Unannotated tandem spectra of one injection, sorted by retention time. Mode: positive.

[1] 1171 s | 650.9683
#1 110.1270	10
#2 221.0970	8
#3 240.1170	9
#4 354.9060	19
#5 367.0381	11
#6 382.6931	47
#7 397.9140	13
#8 399.3511	8
#9 424.6670	46
#10 426.8590	11
#11 439.8060	42
#12 440.6770	9
#13 466.8590	61
#14 481.8101	18
#15 488.5210	8
#16 497.0250	8
#17 508.8351	85
#18 509.2830	9
#19 512.9131	24
#20 523.4840	12
#21 523.8881	52
#22 526.1940	9
#23 551.0150	100
#24 551.4840	8
#25 555.6350	10
#26 582.8710	23
#27 585.0060	9
#28 633.0690	11

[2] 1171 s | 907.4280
#1 88.1250	4
#2 100.1190	4
#3 102.1140	100
#4 149.1140	5
#5 184.0190	14
#6 196.0460	3
#7 239.0380	4
#8 266.1200	3
#9 285.9350	3
#10 294.3280	3
#11 299.0000	4
#12 300.1981	4
#13 337.0710	5
#14 348.9720	3
#15 352.0240	4
#16 354.9640	9
#17 355.8331	11
#18 358.9390	6
#19 359.6931	6
#20 420.9920	3
#21 429.4361	3
#22 430.1430	4
#23 485.1180	7
#24 507.3170	4
#25 515.6530	3
#26 565.3380	7
#27 568.4900	4
#28 732.7460	3

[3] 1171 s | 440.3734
#1 57.0150	3
#2 58.9900	2
#3 62.0160	4
#4 71.0300	3
#5 74.0810	3
#6 81.0490	2
#7 85.0940	3
#8 88.9680	2
#9 95.0611	4
#10 97.0160	4
#11 123.0620	5
#12 128.1350	2
#13 137.0600	2
#14 156.0310	6
#15 174.0390	34
#16 177.1981	2
#17 184.1130	5
#18 283.2000	13
#19 300.2831	9
#20 340.0710	5
#21 340.4211	37
#22 380.2081	3
#23 381.2940	6
#24 384.2450	4
#25 405.3410	3
#26 422.2450	4
#27 423.2400	3
#28 440.3680	100

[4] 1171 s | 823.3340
#1 81.0081	5
#2 82.9350	11
#3 86.1090	6
#4 95.0280	5
#5 97.0500	5
#6 108.9480	5
#7 111.0031	6
#8 124.1321	5
#9 140.1280	7
#10 184.0470	100
#11 221.1011	6
#12 241.2441	8
#13 264.1750	4
#14 287.9211	5
#15 302.3290	5
#16 310.2001	6
#17 341.2880	11
#18 378.7100	5
#19 423.4420	10
#20 424.3971	17
#21 489.9670	24
#22 490.3410	10
#23 490.9110	26
#24 491.4021	10
#25 522.5190	5
#26 534.2070	5
#27 688.4140	6
#28 806.8231	7

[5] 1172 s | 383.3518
#1 55.0260	9
#2 56.9860	100
#3 67.0440	22
#4 69.0461	24
#5 71.0171	87
#6 81.0390	48
#7 83.0861	38
#8 85.0900	61
#9 95.1090	78
#10 97.1180	45
#11 99.0820	4
#12 109.1240	57
#13 121.0960	3
#14 123.1271	27
#15 125.1281	3
#16 135.0781	2
#17 137.1400	14
#18 151.0531	6
#19 155.1040	2
#20 165.1350	3
#21 173.0980	4
#22 197.1321	3
#23 249.2130	7
#24 267.2710	26
#25 285.2800	6
#26 323.2310	2
#27 327.1671	4
#28 365.2810	5

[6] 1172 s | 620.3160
#1 61.9090	7
#2 68.9361	15
#3 81.0220	33
#4 83.0190	15
#5 97.0240	8
#6 97.9931	8
#7 99.0470	36
#8 111.0491	17
#9 114.0210	10
#10 124.1290	8
#11 150.9361	9
#12 184.1050	51
#13 202.0141	8
#14 213.9051	8
#15 267.1340	14
#16 310.2150	100
#17 322.1280	11
#18 339.1681	19
#19 366.0490	10
#20 367.4290	8
#21 373.1290	8
#22 387.7440	10
#23 410.2901	7
#24 425.4801	8
#25 479.2280	9
#26 503.1620	8
#27 584.6161	10
#28 602.3380	8

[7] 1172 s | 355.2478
#1 56.9390	14
#2 67.0570	2
#3 69.0250	4
#4 71.0780	6
#5 72.9871	24
#6 81.0870	3
#7 83.0270	4
#8 85.0820	4
#9 88.1021	55
#10 89.1240	15
#11 91.0390	32
#12 97.1280	3
#13 108.9781	6
#14 111.0490	2
#15 121.1101	3
#16 133.0160	2
#17 137.0740	2
#18 165.1010	2
#19 173.0921	2
#20 221.1480	2
#21 249.1960	7
#22 267.0340	7
#23 268.9740	6
#24 284.9680	44
#25 299.1740	2
#26 313.2940	2
#27 337.3570	2
#28 355.2520	100

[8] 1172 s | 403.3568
#1 54.9091	7
#2 56.9680	18
#3 69.0420	10
#4 71.0250	7
#5 81.0421	6
#6 99.0001	99
#7 100.0601	30
#8 111.1010	8
#9 129.0461	6
#10 137.0130	100
#11 148.9950	8
#12 166.9350	7
#13 171.1021	21
#14 185.0620	8
#15 221.1430	11
#16 222.0560	21
#17 224.9801	23
#18 226.0480	28
#19 227.0160	6
#20 239.0920	15
#21 239.9460	8
#22 240.2850	10
#23 291.1631	11
#24 295.1730	7
#25 296.0630	20
#26 314.0640	9
#27 347.1341	12
#28 385.2230	8

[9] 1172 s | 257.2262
#1 55.0100	26
#2 56.9740	100
#3 69.0551	36
#4 71.0611	19
#5 80.9580	26
#6 84.9760	27
#7 93.0551	18
#8 97.0311	16
#9 105.0631	21
#10 107.1001	20
#11 108.1300	36
#12 109.0131	28
#13 110.9531	17
#14 121.0660	17
#15 123.0941	32
#16 131.0260	24
#17 133.0430	37
#18 135.0121	16
#19 136.0490	34
#20 142.0670	20
#21 145.1110	22
#22 147.0241	34
#23 159.0110	28
#24 173.0380	24
#25 183.0890	30
#26 201.0990	89
#27 214.9751	15
#28 239.1260	22

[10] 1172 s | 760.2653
#1 68.9800	4
#2 73.0210	2
#3 86.0241	2
#4 95.1251	13
#5 97.0940	6
#6 109.0650	8
#7 110.9770	2
#8 123.0770	9
#9 127.0260	2
#10 137.1180	2
#11 141.0851	17
#12 149.0220	2
#13 151.1100	3
#14 184.0531	36
#15 221.2160	6
#16 238.2221	3
#17 238.8971	2
#18 239.2811	20
#19 264.1710	9
#20 281.8811	3
#21 282.2860	100
#22 299.1281	6
#23 301.0380	4
#24 357.0110	2
#25 358.9280	2
#26 360.9101	2
#27 431.1320	3
#28 554.8730	2

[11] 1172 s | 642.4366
#1 69.0761	6
#2 83.0471	6
#3 95.0651	14
#4 102.0381	9
#5 103.0990	6
#6 103.9781	6
#7 110.9710	6
#8 119.1450	100
#9 123.0200	16
#10 156.9230	5
#11 165.1271	5
#12 170.1710	6
#13 226.9990	5
#14 286.2171	7
#15 311.1970	6
#16 339.1850	5
#17 340.1971	10
#18 355.2340	18
#19 369.2310	14
#20 378.1861	6
#21 424.3811	8
#22 453.5560	6
#23 467.3630	16
#24 487.2921	10
#25 569.1661	5
#26 580.6990	5
#27 598.3401	6
#28 624.2610	7

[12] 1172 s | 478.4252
#1 88.1171	100
#2 90.9941	6
#3 95.0910	16
#4 109.0690	13
#5 121.0311	8
#6 123.0400	10
#7 127.0310	10
#8 135.0901	10
#9 137.0851	10
#10 149.0481	28
#11 155.0850	11
#12 167.1251	17
#13 183.1020	8
#14 221.1481	14
#15 222.0941	7
#16 223.0800	19
#17 225.0490	19
#18 225.9400	6
#19 227.0600	17
#20 238.8430	7
#21 239.1971	6
#22 240.9950	16
#23 283.2190	8
#24 297.0730	17
#25 299.0130	19
#26 300.9850	20
#27 337.2910	7
#28 371.1570	28

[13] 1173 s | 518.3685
#1 59.9230	2
#2 81.0031	1
#3 86.0850	6
#4 88.0800	1
#5 104.1340	69
#6 158.9720	3
#7 160.0180	2
#8 160.9931	1
#9 184.0511	100
#10 258.1501	3
#11 300.1260	2
#12 337.2730	2
#13 348.3950	11
#14 366.4340	8
#15 383.3090	5
#16 446.3730	2
#17 502.3470	20

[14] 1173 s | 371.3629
#1 54.9520	8
#2 56.9940	17
#3 58.0511	5
#4 71.0260	20
#5 73.0380	21
#6 76.0820	13
#7 83.0420	6
#8 91.0471	17
#9 101.0581	46
#10 111.0281	89
#11 129.0070	100
#12 146.9740	38
#13 149.0140	6
#14 150.9921	4
#15 167.0011	6
#16 168.0710	2
#17 169.0690	3
#18 227.0680	2
#19 259.0180	1
#20 268.9890	4
#21 283.1780	2
#22 285.0351	30
#23 299.0811	5
#24 300.9840	10
#25 309.3470	1
#26 329.3030	2
#27 355.0060	11
#28 357.7990	8

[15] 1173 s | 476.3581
#1 73.0161	13
#2 91.0640	10
#3 117.0690	12
#4 148.9651	49
#5 167.0421	42
#6 199.1900	23
#7 221.0491	79
#8 223.0560	4
#9 225.0820	87
#10 227.0540	13
#11 239.0370	100
#12 281.0730	14
#13 285.0270	6
#14 295.0440	74
#15 299.0140	94
#16 307.1121	8
#17 307.9670	4
#18 313.0860	16
#19 339.2711	8
#20 355.0760	7
#21 362.1070	9
#22 362.4200	6
#23 363.1660	42
#24 364.1400	56
#25 369.1430	68
#26 381.2841	56
#27 419.2430	12
#28 420.2610	36

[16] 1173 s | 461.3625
#1 56.8900	18
#2 69.0210	16
#3 71.0990	25
#4 80.9881	39
#5 83.0600	16
#6 85.0810	17
#7 95.0741	25
#8 97.0710	19
#9 109.1270	23
#10 123.1180	23
#11 127.0230	18
#12 137.0271	31
#13 149.0290	21
#14 150.9681	16
#15 165.0190	18
#16 167.0370	17
#17 173.0291	49
#18 187.0591	52
#19 191.1210	15
#20 205.1490	39
#21 219.1260	15
#22 239.0781	15
#23 301.0641	17
#24 383.4091	100
#25 397.4070	30
#26 401.3160	57
#27 425.3380	27
#28 443.4180	36

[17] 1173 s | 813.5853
#1 184.0080	9
#2 301.1350	7
#3 368.4151	2
#4 413.3410	100
#5 423.3870	12

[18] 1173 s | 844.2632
#1 73.9200	8
#2 83.1090	21
#3 85.9300	7
#4 97.0990	33
#5 104.0001	9
#6 139.9200	18
#7 183.9690	30
#8 190.9601	8
#9 224.1671	7
#10 240.2700	19
#11 266.1210	6
#12 323.2390	8
#13 359.8061	10
#14 369.3851	8
#15 515.2090	11
#16 575.9880	9
#17 589.9970	100
#18 599.8350	7
#19 628.2400	9
#20 634.0670	26
#21 661.5320	25
#22 672.1360	33
#23 696.4280	7
#24 738.1710	9
#25 785.5331	11
#26 787.8821	10
#27 798.5081	6
#28 826.2540	12

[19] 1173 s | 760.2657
#1 68.9420	10
#2 72.9040	10
#3 81.0320	14
#4 95.0580	17
#5 141.1501	9
#6 148.8810	8
#7 168.2010	9
#8 184.0250	70
#9 185.0520	17
#10 221.2330	12
#11 222.0930	13
#12 239.2740	21
#13 240.0730	17
#14 265.2981	14
#15 282.1790	54
#16 283.2600	100
#17 299.0140	16
#18 299.9661	13
#19 354.9440	12
#20 355.9140	20
#21 357.0271	9
#22 358.8911	10
#23 359.9100	15
#24 361.1070	12
#25 362.0410	25
#26 417.1021	10
#27 431.2000	13
#28 637.4720	16

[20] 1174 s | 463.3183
#1 70.9450	5
#2 72.9890	16
#3 83.0950	5
#4 91.1020	8
#5 95.1301	5
#6 96.9540	5
#7 108.9770	5
#8 123.1480	9
#9 137.0860	5
#10 148.9120	15
#11 150.0040	10
#12 167.0190	6
#13 217.1650	5
#14 223.0791	6
#15 224.9950	7
#16 299.2570	7
#17 340.9991	6
#18 341.9510	14
#19 351.1820	6
#20 359.0120	38
#21 359.9490	100
#22 385.2330	6
#23 389.2700	7
#24 403.2650	6
#25 407.3220	9
#26 427.4201	5
#27 430.1320	57
#28 445.4190	29

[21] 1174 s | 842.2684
#1 84.9230	13
#2 184.0961	100
#3 215.9191	21
#4 279.0680	25
#5 282.1561	13
#6 291.0870	28
#7 321.2450	18
#8 328.7471	19
#9 364.1650	52
#10 420.3630	15
#11 572.0710	34
#12 597.9051	29
#13 598.9220	14
#14 611.9111	30
#15 614.2241	46
#16 616.1141	17
#17 628.1401	35
#18 629.8301	21
#19 642.1190	15
#20 657.7260	18
#21 658.1390	37
#22 670.0760	12
#23 684.0880	77
#24 698.1810	42
#25 740.3600	20
#26 764.3980	12
#27 824.2590	36
#28 824.6320	18

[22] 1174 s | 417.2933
#1 56.9680	1
#2 249.1281	9
#3 305.2300	41
#4 360.7451	2
#5 361.2220	100

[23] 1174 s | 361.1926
#1 57.0681	10
#2 249.1131	70
#3 249.7720	2
#4 305.1790	100

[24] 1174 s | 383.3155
#1 56.9761	76
#2 57.9300	19
#3 67.0090	14
#4 69.0271	17
#5 71.0161	63
#6 72.0460	23
#7 73.0201	17
#8 81.0900	30
#9 83.0760	22
#10 85.1120	41
#11 86.0950	21
#12 91.0891	16
#13 95.1100	42
#14 96.1230	25
#15 97.1240	32
#16 98.0560	14
#17 99.0350	34
#18 109.1431	24
#19 111.0991	18
#20 123.0880	20
#21 149.0460	21
#22 167.0590	17
#23 221.0880	33
#24 225.0990	100
#25 226.9980	14
#26 239.0291	47
#27 269.2531	14
#28 299.1071	23

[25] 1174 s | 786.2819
#1 81.0160	12
#2 83.0810	6
#3 85.0630	8
#4 86.1090	6
#5 92.9971	5
#6 94.9700	9
#7 104.0671	6
#8 109.1100	6
#9 126.0230	20
#10 127.0900	6
#11 139.9750	4
#12 154.0270	6
#13 155.0570	6
#14 182.1910	9
#15 184.0770	100
#16 185.0461	19
#17 186.0311	4
#18 265.3230	17
#19 290.2020	7
#20 291.2010	4
#21 308.2570	33
#22 309.2880	65
#23 327.2040	3
#24 341.1091	4
#25 619.7170	5
#26 727.8750	4
#27 743.6161	4
#28 751.6880	3

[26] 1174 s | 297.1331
#1 54.9390	68
#2 57.0540	63
#3 69.0431	29
#4 71.0030	19
#5 73.0010	32
#6 81.0191	55
#7 83.0680	19
#8 85.0540	17
#9 91.0680	32
#10 93.0971	10
#11 95.0480	20
#12 97.0100	28
#13 109.0311	14
#14 132.9821	21
#15 135.0121	10
#16 137.1660	12
#17 149.0240	10
#18 173.1211	9
#19 213.1990	9
#20 225.1071	46
#21 226.2170	9
#22 227.0580	100
#23 229.0260	16
#24 241.1411	14
#25 266.9270	9
#26 279.1731	19
#27 280.9810	32
#28 283.0360	41

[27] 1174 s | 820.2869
#1 80.9720	33
#2 83.0920	44
#3 86.0120	20
#4 93.0310	10
#5 95.0980	53
#6 97.0961	25
#7 109.1421	35
#8 111.0520	10
#9 118.9701	12
#10 151.1230	8
#11 179.1650	10
#12 181.0301	7
#13 184.1070	55
#14 221.1510	20
#15 239.1621	29
#16 245.1710	12
#17 263.2310	26
#18 306.3631	9
#19 380.0600	8
#20 423.3690	12
#21 450.3530	8
#22 553.7590	9
#23 637.4800	100
#24 638.1591	9
#25 761.1620	12
#26 761.5370	32
#27 784.2241	12
#28 785.4680	9

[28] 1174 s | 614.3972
#1 89.0830	2
#2 102.0731	1
#3 118.0760	1
#4 123.1360	2
#5 132.9800	3
#6 142.1330	8
#7 249.0210	1
#8 283.2791	13
#9 300.0811	2
#10 305.1520	5
#11 313.2890	1
#12 332.1511	4
#13 356.3710	4
#14 360.7840	2
#15 361.1801	95
#16 368.4290	2
#17 369.4200	6
#18 370.3600	4
#19 416.8581	3
#20 417.3361	100
#21 418.0060	3
#22 473.3900	73
#23 474.1880	1
#24 519.0131	2

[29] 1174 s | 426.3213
#1 56.9551	15
#2 69.0190	7
#3 80.9280	13
#4 83.0530	8
#5 95.0990	7
#6 101.0181	13
#7 109.0380	6
#8 123.0760	37
#9 145.0081	8
#10 149.1401	6
#11 202.1010	68
#12 229.0000	25
#13 245.0941	87
#14 246.0690	100
#15 271.0610	27
#16 311.2770	40
#17 314.3000	15
#18 326.2840	9
#19 328.3340	7
#20 349.1250	9
#21 367.2110	6
#22 368.3711	53
#23 368.9261	12
#24 369.3460	10
#25 370.3271	53
#26 391.3710	6
#27 402.2710	18
#28 408.2561	8

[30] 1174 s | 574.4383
#1 60.0010	1
#2 85.0070	1
#3 102.1261	100
#4 103.1001	23
#5 361.2270	1
#6 417.2980	1
#7 418.3110	2
#8 474.3440	2

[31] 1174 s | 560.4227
#1 70.9920	2
#2 80.9880	3
#3 85.0240	3
#4 89.0691	100
#5 109.0901	3
#6 123.0451	4
#7 163.0920	3
#8 177.1090	3
#9 192.9060	3
#10 307.2180	5
#11 361.2150	11
#12 362.2170	13
#13 379.1210	3
#14 417.1651	4
#15 418.2330	18
#16 419.2340	3
#17 431.3251	4
#18 432.3060	5
#19 449.2730	3
#20 473.3300	6
#21 474.2250	18
#22 474.6630	3
#23 488.3910	3
#24 502.3690	4
#25 525.4970	11
#26 543.4291	9
#27 544.0601	3
#28 544.5240	4

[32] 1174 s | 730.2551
#1 69.0230	26
#2 70.0471	7
#3 71.0290	7
#4 74.0061	12
#5 83.0771	31
#6 84.0710	9
#7 97.1100	29
#8 98.0921	8
#9 111.1160	9
#10 112.0790	5
#11 126.1081	4
#12 140.0950	3
#13 154.1580	4
#14 168.0820	3
#15 184.1311	5
#16 200.1590	4
#17 226.2070	17
#18 227.2800	22
#19 252.2130	16
#20 253.2081	15
#21 270.0190	3
#22 331.1640	2
#23 490.0630	100
#24 491.0991	96
#25 534.0031	38
#26 534.9880	33
#27 647.1620	3
#28 687.3340	5

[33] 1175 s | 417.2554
#1 56.9720	9
#2 67.0141	1
#3 69.0810	1
#4 71.0851	5
#5 97.0861	4
#6 109.0891	4
#7 111.1470	2
#8 117.1070	25
#9 123.1430	3
#10 137.1521	1
#11 249.1840	5
#12 250.0591	2
#13 285.2910	1
#14 305.1370	8
#15 306.1721	20
#16 341.3550	21
#17 361.2390	11
#18 362.2020	56
#19 382.8170	1
#20 383.3270	100

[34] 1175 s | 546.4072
#1 73.9741	100
#2 86.0781	2
#3 89.0881	4
#4 104.1350	19
#5 133.0990	5
#6 146.9960	3
#7 159.0390	5
#8 184.0820	17
#9 209.0601	1
#10 227.0970	2
#11 247.1310	3
#12 291.2161	2
#13 305.2130	2
#14 341.1690	2
#15 361.1690	41
#16 403.2080	1
#17 409.3420	4
#18 417.2770	55
#19 433.1111	1
#20 434.2920	2
#21 473.3411	46
#22 473.8611	2
#23 487.2940	23
#24 490.4571	3
#25 511.4880	2
#26 528.5551	2
#27 529.2300	1
#28 546.4000	31

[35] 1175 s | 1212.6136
#1 102.1410	7
#2 123.0060	6
#3 269.3290	4
#4 288.8590	9
#5 315.8980	4
#6 339.1520	5
#7 420.0450	5
#8 423.3160	5
#9 426.1390	4
#10 429.3740	5
#11 516.9560	5
#12 520.3810	14
#13 544.1990	7
#14 565.3440	8
#15 575.3660	4
#16 576.9531	7
#17 594.2740	11
#18 649.0181	10
#19 655.8800	6
#20 691.6400	5
#21 716.5420	5
#22 748.5690	8
#23 812.3361	100
#24 812.8480	8
#25 814.2010	7
#26 856.7210	4
#27 878.9501	10
#28 894.4301	14

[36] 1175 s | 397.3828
#1 57.0040	56
#2 68.9720	52
#3 81.0810	84
#4 83.1001	43
#5 97.0990	53
#6 107.0820	37
#7 111.0220	43
#8 119.0480	50
#9 121.1301	57
#10 123.0630	100
#11 133.1040	34
#12 135.1250	69
#13 137.0871	81
#14 147.1450	37
#15 149.1051	60
#16 161.0280	44
#17 163.1680	39
#18 175.0800	39
#19 177.0811	61
#20 189.1711	74
#21 191.1051	35
#22 203.2040	69
#23 229.0660	42
#24 231.1630	41
#25 243.2231	47
#26 247.2940	39
#27 259.2010	50
#28 285.2300	56

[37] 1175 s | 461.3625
#1 72.9650	17
#2 81.0300	7
#3 90.9971	14
#4 95.1120	4
#5 123.0910	11
#6 142.9520	5
#7 149.0231	12
#8 166.9751	8
#9 183.9730	5
#10 187.1230	5
#11 202.0460	12
#12 206.1530	3
#13 216.1250	6
#14 223.1310	4
#15 250.0830	4
#16 285.1530	4
#17 341.0131	21
#18 343.2390	3
#19 358.3531	5
#20 359.0710	100
#21 383.2321	6
#22 384.3060	12
#23 384.8470	6
#24 391.7040	3
#25 402.2981	3
#26 429.1030	32
#27 444.3380	5
#28 445.0180	3

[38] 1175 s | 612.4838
#1 81.0130	2
#2 102.0900	2
#3 123.0390	11
#4 145.0040	3
#5 311.3240	9
#6 328.3210	3
#7 367.9671	2
#8 368.3940	100
#9 394.3760	4
#10 553.4091	1

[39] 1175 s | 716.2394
#1 68.9660	17
#2 71.0070	4
#3 74.0220	7
#4 97.0480	17
#5 98.1120	3
#6 111.1031	7
#7 126.0790	3
#8 140.0860	3
#9 154.0330	3
#10 168.1400	3
#11 184.1310	3
#12 212.2350	21
#13 238.1980	10
#14 256.1830	4
#15 356.7310	3
#16 383.2240	2
#17 384.7550	5
#18 423.3661	2
#19 424.3600	3
#20 426.7710	3
#21 469.0130	3
#22 490.0550	100
#23 510.8600	3
#24 534.0530	37
#25 578.9780	3
#26 605.9720	3
#27 672.2791	5
#28 716.2480	26

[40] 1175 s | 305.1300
#1 56.9930	11
#2 173.0060	4
#3 249.1010	100

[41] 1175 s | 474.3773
#1 74.0561	3
#2 305.2530	7
#3 306.2310	10
#4 361.2840	36
#5 362.1950	100
#6 417.3270	8
#7 418.2640	50

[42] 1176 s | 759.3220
#1 83.0120	1
#2 97.1320	1
#3 183.9850	16
#4 185.0750	3
#5 281.0430	1
#6 285.8851	5
#7 286.2581	100
#8 286.8770	3
#9 299.1830	5
#10 300.2750	1
#11 359.0250	1
#12 475.9710	3
#13 490.9970	2
#14 504.2590	1
#15 520.9110	2
#16 742.4010	27
#17 759.3220	2

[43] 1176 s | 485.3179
#1 89.0630	1
#2 102.1100	2
#3 123.1220	1
#4 171.9260	2
#5 184.1510	3
#6 202.0840	2
#7 284.2780	1
#8 317.2111	2
#9 341.2420	2
#10 369.2980	1
#11 373.1581	17
#12 428.8781	2
#13 429.3600	100
#14 439.2180	1

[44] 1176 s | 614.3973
#1 123.0990	18
#2 124.1351	16
#3 125.0610	8
#4 128.9970	7
#5 133.0450	9
#6 141.9810	12
#7 274.1210	13
#8 283.2860	28
#9 299.3410	7
#10 300.9460	8
#11 306.9510	8
#12 332.1081	9
#13 356.4250	9
#14 361.2690	61
#15 362.2061	91
#16 369.3241	22
#17 370.3651	18
#18 370.8310	7
#19 371.3560	17
#20 401.3151	11
#21 417.1920	46
#22 417.6630	13
#23 418.2271	100
#24 473.3470	23
#25 474.3820	77
#26 519.8710	8
#27 569.3870	12
#28 597.4130	23

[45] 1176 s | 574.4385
#1 66.9270	4
#2 81.0731	3
#3 85.0970	2
#4 100.9850	4
#5 102.1291	100
#6 159.0771	9
#7 184.0511	3
#8 202.0800	5
#9 212.9551	2
#10 215.2050	2
#11 218.9260	3
#12 293.2561	3
#13 305.9310	3
#14 362.8900	3
#15 364.2790	3
#16 367.1560	2
#17 383.4181	11
#18 419.1971	3
#19 435.0410	2
#20 475.2291	4
#21 476.3330	7
#22 499.2501	5
#23 516.8880	2
#24 517.3800	4
#25 526.3821	3
#26 540.4180	7
#27 558.3181	6
#28 558.6720	3

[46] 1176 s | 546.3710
#1 71.0600	3
#2 74.0061	100
#3 86.0711	6
#4 88.0670	7
#5 89.0050	4
#6 104.0390	31
#7 133.0660	4
#8 146.9801	4
#9 158.9671	4
#10 164.9450	2
#11 184.0760	25
#12 209.1330	2
#13 227.1910	2
#14 291.1841	4
#15 341.2320	3
#16 361.3040	49
#17 403.1150	2
#18 409.4310	5
#19 417.3080	64
#20 434.3000	3
#21 472.9550	2
#22 473.3590	47
#23 487.2680	37
#24 490.2610	4
#25 511.4921	3
#26 528.2111	2
#27 528.5270	2
#28 529.3730	2

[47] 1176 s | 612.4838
#1 81.0610	2
#2 124.1081	4
#3 145.0511	3
#4 311.3151	7
#5 312.3690	8
#6 328.1690	1
#7 329.4000	3
#8 368.4120	50
#9 369.3451	100
#10 394.3311	1
#11 395.3850	5
#12 450.3761	1
#13 554.4380	2

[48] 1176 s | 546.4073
#1 74.0191	100
#2 75.0540	21
#3 85.0680	4
#4 89.1211	7
#5 104.0900	23
#6 121.0281	6
#7 123.0770	8
#8 133.0591	13
#9 146.9510	6
#10 159.0950	5
#11 184.1040	15
#12 185.0821	7
#13 227.2320	5
#14 305.1480	7
#15 360.9940	12
#16 361.3040	12
#17 362.1690	25
#18 417.3210	14
#19 418.3600	65
#20 441.3560	6
#21 473.3440	11
#22 474.2870	56
#23 474.8101	5
#24 487.3480	4
#25 488.3040	26
#26 512.4711	7
#27 529.4910	32
#28 530.3370	5

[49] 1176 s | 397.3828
#1 56.9991	100
#2 68.9920	41
#3 70.9680	53
#4 81.0530	49
#5 83.0280	70
#6 95.1070	100
#7 97.0011	68
#8 103.0370	75
#9 109.1140	60
#10 118.9960	36
#11 121.0880	39
#12 123.0720	86
#13 133.0300	43
#14 135.1050	70
#15 137.1461	60
#16 149.0750	37
#17 177.0590	46
#18 188.9690	36
#19 190.1051	40
#20 243.1550	36
#21 244.1280	46
#22 260.1640	47
#23 286.1520	58
#24 314.2990	37
#25 356.7841	60
#26 363.2501	43
#27 370.7321	56
#28 381.3200	38

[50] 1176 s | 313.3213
#1 54.9580	2
#2 57.0360	5
#3 71.0410	1
#4 81.0580	1
#5 90.9891	100
#6 99.0260	6
#7 148.9341	49
#8 225.1131	3
#9 257.1330	2

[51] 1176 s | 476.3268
#1 73.0090	15
#2 91.0041	8
#3 117.0660	9
#4 149.0130	49
#5 158.9660	4
#6 167.0300	43
#7 199.2010	22
#8 221.1140	67
#9 223.1450	4
#10 225.0121	89
#11 226.9660	14
#12 239.0320	100
#13 265.2220	4
#14 281.0590	16
#15 285.1150	5
#16 295.0790	66
#17 299.0341	81
#18 307.1501	7
#19 313.0180	16
#20 339.3340	7
#21 355.0630	14
#22 362.2290	9
#23 363.1870	41
#24 364.2110	51
#25 369.1360	73
#26 381.3780	58
#27 419.2940	7
#28 420.3650	24

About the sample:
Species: Homo sapiens
MS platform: Orbitrap Eclipse
Preparation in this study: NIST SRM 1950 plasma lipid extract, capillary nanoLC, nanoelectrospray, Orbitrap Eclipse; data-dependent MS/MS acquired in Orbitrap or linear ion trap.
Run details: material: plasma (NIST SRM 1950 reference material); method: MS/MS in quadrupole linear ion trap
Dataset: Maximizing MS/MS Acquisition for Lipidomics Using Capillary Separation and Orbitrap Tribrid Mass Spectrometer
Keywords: lipidomics, nanoLC, tribrid instrument
